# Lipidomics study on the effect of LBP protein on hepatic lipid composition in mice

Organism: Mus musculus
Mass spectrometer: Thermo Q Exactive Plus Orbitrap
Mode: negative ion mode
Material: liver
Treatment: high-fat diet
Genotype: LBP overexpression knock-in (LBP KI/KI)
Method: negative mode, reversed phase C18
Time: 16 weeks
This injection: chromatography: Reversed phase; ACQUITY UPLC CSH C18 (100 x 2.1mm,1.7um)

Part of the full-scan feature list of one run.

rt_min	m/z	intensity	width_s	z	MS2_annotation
11.43	855.655	9.8e5	8	1	SM 42:3;O2, C47H91N2O6P [M+HCOO]-
11.47	858.618	1.4e6	8	1	PC 38:2, C46H88NO8P [M+HCOO]-
11.47	829.640	7.6e5	7	1	SM 40:2;O2, C45H89N2O6P [M+HCOO]-
11.47	926.606	3.4e5	8	1
11.61	610.538	9.8e5	7	1	C37H72NO5-
11.61	692.445	7.3e5	7	1
11.61	600.510	4.8e5	7	1
11.68	316.737	1.0e6	15	-
11.68	318.735	4.2e5	23	-
11.68	770.567	3.3e5	7	1	PE 38:2, C43H82NO8P [M-H]-
11.70	744.551	4.7e6	7	1
11.70	812.538	1.3e6	7	1
11.70	880.525	5.6e5	7	1
11.72	794.567	9.7e5	6	1
11.77	800.622	6.8e5	7	1	C45H86NO10-
11.82	1482.897	8.0e5	7	1
11.86	843.656	4.2e5	8	1	SM 41:2;O2, C46H91N2O6P [M+HCOO]-
11.93	817.640	1.0e6	7	1	C45H90N2O8P-
11.93	885.629	3.3e5	8	1
11.96	778.572	7.1e5	7	1
12.28	276.797	4.7e5	30	-
12.28	318.735	3.6e5	29	-
12.28	778.572	3.5e5	7	1	C45H82NO7P [M-H]-
12.30	588.894	3.4e5	59	-
12.37	860.634	3.5e5	12	1	C47H91NO10P-
12.42	857.670	9.2e6	7	1	C48H94N2O8P-
12.42	925.658	2.4e6	7	1	C49H95N2NaO10P-
12.42	993.645	1.1e6	7	1
12.42	1061.632	5.1e5	7	1
12.42	847.641	3.3e5	7	-
12.48	831.655	1.9e7	7	1
12.48	899.642	4.6e6	7	1
12.48	967.630	1.8e6	7	1
12.48	1035.617	8.2e5	8	1
12.48	821.627	7.8e5	7	1
12.48	683.524	4.3e5	8	1
12.48	889.613	4.0e5	7	1
12.51	293.174	6.7e5	8	1	C17H25O4-
12.51	1103.602	3.6e5	8	1
12.72	772.582	3.7e5	7	1	C43H84NO8P [M-H]-
12.74	746.491	1.8e6	6	1
12.74	664.585	1.5e6	6	1	C41H78NO5-
12.74	654.556	8.9e5	6	-
12.76	655.560	7.1e5	8	1
12.79	720.476	2.9e6	7	1
12.79	638.570	2.1e6	5	1
12.79	628.541	1.2e6	5	1
12.81	854.668	7.0e5	5	1	C49H92NO10-
12.85	772.507	1.4e6	7	1
12.85	690.600	1.0e6	6	1	C43H80NO5-
12.85	680.572	5.8e5	7	1
12.85	446.903	4.2e5	238	-
12.88	828.653	2.8e6	7	1
12.88	910.559	9.9e5	7	1
12.88	818.624	9.3e5	7	1
12.88	896.640	5.7e5	7	1
12.92	746.492	1.9e6	7	1
12.92	664.585	1.0e6	7	1
12.92	654.556	5.6e5	7	-
13.04	845.670	2.8e6	7	1	SM 41:1;O2, C46H93N2O6P [M+HCOO]-
13.04	913.658	8.6e5	7	1
13.04	981.645	4.5e5	7	1
13.27	760.506	7.1e5	7	1
13.27	678.600	4.7e5	6	1	C42H80NO5-
13.29	766.517	4.7e5	7	1
13.34	734.491	9.5e5	7	1
13.34	652.585	6.1e5	7	1
13.34	642.556	3.6e5	7	1
13.41	842.668	4.3e5	7	1	C48H92NO10-
13.48	760.507	3.4e5	7	-
13.57	859.686	5.1e6	7	1	SM 42:1;O2, C47H95N2O6P [M+HCOO]-
13.57	927.674	1.3e6	8	1	C49H97N2NaO10P-
13.57	995.661	7.1e5	7	1
13.57	1063.648	3.5e5	8	1
13.77	248.959	9.0e5	264	-
13.80	774.522	8.6e6	7	1
13.80	692.616	6.7e6	7	1
13.80	682.587	3.6e6	7	-
13.80	709.606	1.4e6	7	1
13.80	684.589	1.3e6	11	1
13.86	748.507	1.1e7	7	1
13.86	666.600	1.1e7	7	1	C41H80NO5-
13.86	656.572	5.5e6	7	1
13.86	683.590	2.1e6	11	-
13.86	384.933	8.1e5	175	-
13.86	394.888	7.7e5	244	1
13.86	520.907	6.1e5	170	-
13.86	242.942	4.8e5	304	-
13.86	734.588	3.4e5	7	1
13.91	452.920	8.3e5	173	-
13.93	856.684	7.5e5	7	1	C49H94NO10-
13.98	774.523	7.1e5	7	1
14.00	752.484	3.3e5	5	1
14.14	588.894	4.4e5	169	-
14.16	776.538	4.2e5	6	1
14.23	750.523	6.0e5	7	1
14.23	668.616	3.8e5	7	1	C41H82NO5-
14.25	306.917	3.4e5	175	-
14.30	316.946	1.0e6	241	-
14.34	326.901	3.7e5	264	-
14.37	762.522	3.5e6	7	1
14.37	680.616	2.2e6	7	1	C42H82NO5-
14.37	670.587	1.2e6	7	1
14.37	697.606	5.4e5	7	1
14.39	514.890	3.8e5	172	-
14.44	462.875	3.3e5	241	-
14.83	776.538	5.5e6	7	1
14.83	694.631	4.4e6	6	1	C43H84NO5-
14.83	684.603	2.4e6	7	1
14.83	711.622	9.3e5	7	1
14.94	794.618	8.1e5	7	1
15.12	778.554	3.8e5	7	1
15.19	974.642	3.6e5	6	1
15.35	1421.940	4.1e5	8	1
15.40	265.146	1.4e6	119	-
15.40	352.705	5.4e5	11	-
15.40	1537.925	4.8e5	8	1
15.40	354.702	4.6e5	11	-
15.40	262.767	3.6e5	13	-
15.42	1447.956	4.9e6	7	1
15.42	1469.937	1.5e6	8	1
15.51	1473.970	1.3e6	7	1
15.51	1495.953	4.5e5	8	1
15.51	444.640	3.9e5	13	-
15.72	1423.955	4.4e5	8	1
15.74	1449.971	4.3e6	7	1
15.76	1471.952	1.2e6	8	1
15.76	1539.941	4.7e5	7	1
15.79	354.702	6.4e5	10	1
15.79	352.705	6.4e5	11	-
15.79	262.767	4.1e5	11	-
15.79	260.770	3.7e5	11	-
15.79	215.012	3.4e5	8	-
15.83	1475.986	8.6e5	10	1
15.95	902.642	3.8e5	4	-
15.97	820.736	7.2e5	6	1
16.04	1451.987	1.8e6	7	1
16.04	1473.969	5.9e5	7	1
16.04	1425.971	4.2e5	8	1
16.06	354.702	5.9e5	10	-
16.06	262.767	3.9e5	10	-
16.06	356.700	3.7e5	10	-
16.08	1478.001	3.7e5	8	1
16.27	276.797	2.1e6	8	-
16.27	211.881	7.1e5	37	-
16.27	262.878	5.2e5	35	-
16.31	1427.986	3.2e5	8	1
16.52	349.872	5.0e5	72	-
16.54	293.174	5.4e5	278	1	C17H25O4-
16.54	1002.844	5.2e5	6	1
16.57	976.829	1.4e6	6	1
16.64	276.797	6.1e5	7	-
16.70	928.829	4.8e5	8	1
16.73	876.798	6.8e5	6	1
16.73	902.813	6.8e5	8	1
16.89	1004.860	4.0e5	6	1
16.98	316.945	5.5e5	15	-
16.98	211.881	4.8e5	8	-
17.00	930.844	2.3e6	6	1
17.00	276.797	1.6e6	7	-
17.00	956.860	8.0e5	6	1
17.00	262.878	3.4e5	10	-
17.02	904.829	4.0e6	6	1	C57H110NO6-
17.16	918.844	7.3e5	6	1
17.21	276.797	1.9e6	10	-
17.21	211.881	7.6e5	10	-
17.21	262.878	5.3e5	10	-
17.25	958.875	6.2e5	7	1
17.25	384.933	3.5e5	14	-
17.25	452.919	3.3e5	11	-
17.28	932.860	2.1e6	6	1
17.32	248.971	5.4e5	113	-
17.55	446.637	1.4e6	35	1
17.57	262.878	4.6e5	9	-
17.60	444.640	2.6e6	42	-
17.60	276.797	2.3e6	179	-
17.60	352.705	1.2e6	31	-
17.60	354.702	1.0e6	24	1
17.60	211.881	8.9e5	179	-
17.60	262.767	5.0e5	180	-
17.60	260.770	4.1e5	182	-
17.96	219.843	3.2e5	129	-
18.70	379.680	5.3e5	55	-
18.89	265.146	2.6e6	178	-
18.89	494.102	5.3e5	122	-
18.93	492.106	5.1e5	122	-
18.95	471.615	4.8e5	69	-
19.04	266.149	3.7e5	172	1
19.16	381.677	3.3e5	76	-
19.33	229.919	3.9e5	133	-
19.36	249.976	1.8e6	247	-
19.36	239.947	5.5e5	152	-
19.63	502.134	3.3e5	142	-
19.65	333.133	3.8e5	182	-
20.13	225.895	3.3e5	185	-
20.17	444.640	2.0e6	30	-
20.17	380.711	1.2e6	34	-
20.17	446.637	1.1e6	28	1
20.22	235.924	1.1e6	274	-
20.31	231.930	1.3e6	196	-
